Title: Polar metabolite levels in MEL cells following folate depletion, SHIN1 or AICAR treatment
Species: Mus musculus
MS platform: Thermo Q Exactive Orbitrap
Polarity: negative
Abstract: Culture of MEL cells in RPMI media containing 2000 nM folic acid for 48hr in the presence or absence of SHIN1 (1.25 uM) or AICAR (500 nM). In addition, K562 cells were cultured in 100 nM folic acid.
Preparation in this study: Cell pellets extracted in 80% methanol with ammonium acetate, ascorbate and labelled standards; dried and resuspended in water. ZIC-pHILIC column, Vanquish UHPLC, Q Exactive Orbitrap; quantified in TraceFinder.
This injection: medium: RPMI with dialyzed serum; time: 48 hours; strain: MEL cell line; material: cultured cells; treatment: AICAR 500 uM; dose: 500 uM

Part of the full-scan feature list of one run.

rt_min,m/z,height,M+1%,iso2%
2.25,111.045,2.4e5,-,-
2.25,218.067,2.4e5,-,-
2.25,242.067,2.2e5,-,-
2.25,141.092,2.0e5,-,-
2.25,127.076,2.0e5,-,-
2.25,166.014,1.9e5,-,-
2.25,215.093,1.9e5,-,-
2.25,196.062,1.9e5,-,-
2.25,421.079,1.8e5,-,-
2.25,140.035,1.8e5,-,-
2.25,806.594,1.8e5,60,-
2.25,126.067,1.7e5,-,-
2.25,136.040,1.7e5,-,-
2.25,148.063,1.7e5,-,-
2.25,228.160,1.5e5,-,-
2.25,144.030,1.5e5,-,-
2.25,93.009,1.5e5,-,-
2.25,255.062,1.5e5,-,-
2.25,481.100,1.4e5,-,-
2.25,237.040,1.4e5,-,-
2.25,172.071,1.4e5,-,-
2.25,185.046,1.3e5,-,-
2.25,153.067,1.3e5,-,-
2.25,331.067,1.2e5,-,-
2.25,171.030,1.2e5,-,-
2.25,305.051,1.2e5,-,-
2.25,110.072,1.2e5,-,-
2.25,243.051,1.1e5,-,-
2.25,139.062,1.1e5,-,-
2.25,294.179,1.1e5,-,-
2.25,181.062,1.1e5,-,-
2.25,180.041,1.1e5,-,-
2.25,187.098,1.0e5,-,-
2.25,215.068,1.0e5,-,-
2.25,257.079,9.8e4,-,-
2.25,244.120,9.2e4,-,-
2.25,108.045,8.7e4,-,-
2.25,235.083,8.5e4,-,-
2.27,526.165,1.1e6,27,-
2.27,323.107,1.1e6,14,-
